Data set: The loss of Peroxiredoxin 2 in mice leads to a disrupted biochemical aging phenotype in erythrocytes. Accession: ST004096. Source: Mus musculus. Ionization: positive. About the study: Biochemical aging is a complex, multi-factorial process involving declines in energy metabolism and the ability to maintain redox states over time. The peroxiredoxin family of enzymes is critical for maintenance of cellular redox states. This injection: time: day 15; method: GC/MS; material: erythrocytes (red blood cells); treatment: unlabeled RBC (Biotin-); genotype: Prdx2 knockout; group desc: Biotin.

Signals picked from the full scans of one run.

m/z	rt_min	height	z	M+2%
120.1	3.63	2.0e5	-	-
187.7	3.63	2.0e5	-	-
79.0	3.64	7.3e4	-	-
119.6	3.64	1.7e5	-	-
129.0	3.64	1.0e5	-	-
66.1	3.64	7.9e4	-	-
144.1	3.64	8.5e4	-	-
149.3	3.64	7.5e4	-	-
194.1	3.64	7.2e4	-	-
67.0	3.64	6.7e4	-	-
283.2	3.65	6.8e4	1	-
145.2	3.65	1.5e5	-	-
205.8	3.65	6.7e4	-	-
85.4	3.66	1.7e5	-	-
54.3	3.66	1.1e5	-	-
95.9	3.66	8.4e4	-	-
144.5	3.66	8.2e4	-	-
84.6	3.66	7.5e4	-	-
51.1	3.66	7.8e4	-	-
129.2	3.67	2.8e5	-	-
100.2	3.67	2.4e5	-	-
172.2	3.67	8.1e4	-	-
169.8	3.67	6.9e4	-	-
102.1	3.67	1.8e5	-	-
115.2	3.67	1.5e5	-	-
155.9	3.67	1.2e5	-	-
98.0	3.67	1.0e5	-	-
84.1	3.67	1.0e5	-	-
113.9	3.67	9.0e4	-	-
127.6	3.67	8.8e4	-	-
142.2	3.67	8.1e4	-	-
157.3	3.68	1.4e5	-	-
128.1	3.68	6.4e4	-	-
114.2	3.68	6.2e4	-	-
173.4	3.68	7.4e4	-	-
265.1	3.69	2.1e5	-	-
280.3	3.69	1.8e5	-	-
105.0	3.69	1.3e5	-	-
251.1	3.69	6.2e4	-	-
208.1	3.70	2.0e5	-	-
249.2	3.70	1.1e5	-	-
267.2	3.70	8.1e4	-	-
266.2	3.70	7.1e4	-	-
209.1	3.70	1.4e5	1	13
187.3	3.70	7.2e4	-	-
132.0	3.71	1.7e5	-	-
144.6	3.71	6.3e4	-	-
148.1	3.71	2.0e5	-	-
119.1	3.71	1.7e5	-	-
115.1	3.71	1.5e5	-	-
265.3	3.71	1.5e5	-	-
103.0	3.71	1.5e5	-	-
116.1	3.71	1.0e5	-	-
216.6	3.71	8.2e4	-	-
118.1	3.71	7.9e4	-	-
101.1	3.71	7.6e4	-	-
59.1	3.72	3.0e5	-	-
204.5	3.72	2.8e5	-	-
71.0	3.72	2.1e5	-	-
190.2	3.72	2.0e5	-	-
174.1	3.72	1.8e5	-	-
117.0	3.72	1.8e5	-	-
95.1	3.72	1.5e5	-	-
218.2	3.72	1.4e5	-	-
83.2	3.72	1.2e5	-	-
149.1	3.72	9.8e4	-	-
261.5	3.72	8.6e4	-	-
130.4	3.72	8.5e4	-	-
247.1	3.72	7.3e4	-	-
161.1	3.72	7.2e4	-	-
68.7	3.73	1.2e5	-	-
66.0	3.73	9.0e4	-	-
187.8	3.75	1.5e5	-	-
145.9	3.76	7.9e4	-	-
103.1	3.77	7.4e4	-	-
63.1	3.77	7.0e4	-	-
105.0	3.78	1.2e5	1	-
71.0	3.78	7.2e4	-	-
68.1	3.78	6.4e4	-	-
267.0	3.78	6.3e4	-	-
146.6	3.79	2.6e5	-	-
93.2	3.79	7.9e4	-	-
206.4	3.79	1.6e5	-	-
170.2	3.80	9.8e4	-	-
189.2	3.81	1.4e5	-	-
169.8	3.82	9.3e4	-	-
158.2	3.83	6.8e4	-	-
116.1	3.83	1.2e5	-	-
146.3	3.84	1.2e5	-	-
283.2	3.86	8.2e4	-	-
156.2	3.86	1.2e5	-	-
142.3	3.86	9.4e4	-	-
96.4	3.86	7.5e4	-	-
133.0	3.87	9.3e4	-	-
265.1	3.87	6.1e4	-	-
78.0	3.88	2.5e5	-	-
169.1	3.88	2.2e5	-	-
125.2	3.88	1.2e5	-	-
96.0	3.88	9.0e4	-	-
85.3	3.88	2.9e5	-	-
71.0	3.88	2.1e5	-	-
198.3	3.88	1.8e5	1	-
55.2	3.88	1.5e5	-	-
83.9	3.88	8.5e4	-	-
113.9	3.88	7.7e4	-	-
101.2	3.88	7.6e4	-	-
70.1	3.88	2.2e5	-	-
68.4	3.88	9.6e4	-	-
54.2	3.88	8.6e4	-	-
97.2	3.88	7.0e4	-	-
112.5	3.88	6.4e4	-	-
189.2	3.89	1.3e5	-	-
66.2	3.89	6.9e4	-	-
103.2	3.89	6.6e4	-	-
282.1	3.90	1.1e5	-	-
120.1	3.91	2.8e5	1	-
104.1	3.91	6.5e4	-	-
119.1	3.91	1.4e5	-	-
71.2	3.92	1.1e5	-	-
145.2	3.92	6.5e4	-	-
206.2	3.93	6.8e4	-	-
169.9	3.94	6.5e4	-	-
280.7	3.95	1.5e5	-	-
158.3	3.95	6.8e4	-	-
157.2	3.96	2.2e5	-	-
96.1	3.96	9.4e4	-	-
187.5	3.96	7.7e4	-	-
68.8	3.97	1.8e5	-	-
205.4	3.97	7.1e4	-	-
206.6	3.98	1.6e5	-	-
119.1	3.98	8.4e4	-	-
146.2	3.98	6.3e4	-	-
96.2	4.00	7.1e4	-	-
191.2	4.00	1.7e5	-	-
170.2	4.00	8.7e4	-	-
190.6	4.01	6.6e4	-	-
194.0	4.02	6.5e4	-	-
206.1	4.03	6.7e4	-	-
267.1	4.03	6.5e4	-	-
55.1	4.03	8.0e4	-	-
145.2	4.03	7.5e4	-	-
248.1	4.06	1.9e5	1	-
206.6	4.06	1.5e5	-	-
177.3	4.08	7.7e4	-	-
118.2	4.08	6.3e4	-	-
99.5	4.08	2.9e5	-	-
135.0	4.08	2.4e5	-	-
130.1	4.08	2.0e5	-	-
189.2	4.08	1.8e5	-	-
144.1	4.08	1.8e5	-	-
222.1	4.08	1.7e5	-	-
316.2	4.08	1.7e5	1	19
105.0	4.08	1.4e5	-	-
114.3	4.08	1.3e5	-	-
86.1	4.08	1.2e5	-	-
119.0	4.08	1.2e5	-	-
103.2	4.08	1.2e5	-	-
87.0	4.08	1.1e5	-	-
160.0	4.08	1.0e5	-	-
187.5	4.08	9.8e4	-	-
121.2	4.08	9.4e4	-	-
167.2	4.08	8.6e4	-	-
246.3	4.08	7.8e4	-	-
190.2	4.08	7.4e4	-	-
129.1	4.08	7.3e4	-	-
157.1	4.08	7.0e4	-	-
177.1	4.08	7.0e4	-	-
250.1	4.08	6.8e4	-	-
84.8	4.08	6.6e4	-	-
58.1	4.08	2.6e5	-	-
261.4	4.08	2.3e5	-	-
224.1	4.08	2.3e5	1	-
137.1	4.08	2.2e5	-	-
132.0	4.08	2.2e5	-	-
265.2	4.08	2.1e5	-	-
115.1	4.08	2.1e5	-	-
70.0	4.08	1.5e5	-	-
159.1	4.08	1.3e5	-	-
57.1	4.08	1.3e5	-	-
223.2	4.08	1.3e5	-	-
178.1	4.08	1.2e5	-	-
205.2	4.08	1.2e5	-	-
196.1	4.08	1.2e5	-	-
122.0	4.08	8.2e4	-	-
63.1	4.08	7.9e4	-	-
66.1	4.08	7.4e4	-	-
136.0	4.08	7.3e4	-	-
155.1	4.08	6.5e4	-	-
172.5	4.09	9.5e4	-	-
116.0	4.09	8.6e4	-	-
143.1	4.09	8.4e4	-	-
281.1	4.10	1.9e5	1	22
125.1	4.11	1.8e5	-	-
110.1	4.11	1.2e5	-	-
102.2	4.12	1.6e5	-	-
56.1	4.12	1.2e5	-	-
55.2	4.12	1.0e5	-	-
96.0	4.12	9.8e4	-	-
68.1	4.12	6.4e4	-	-
146.5	4.13	1.6e5	-	-
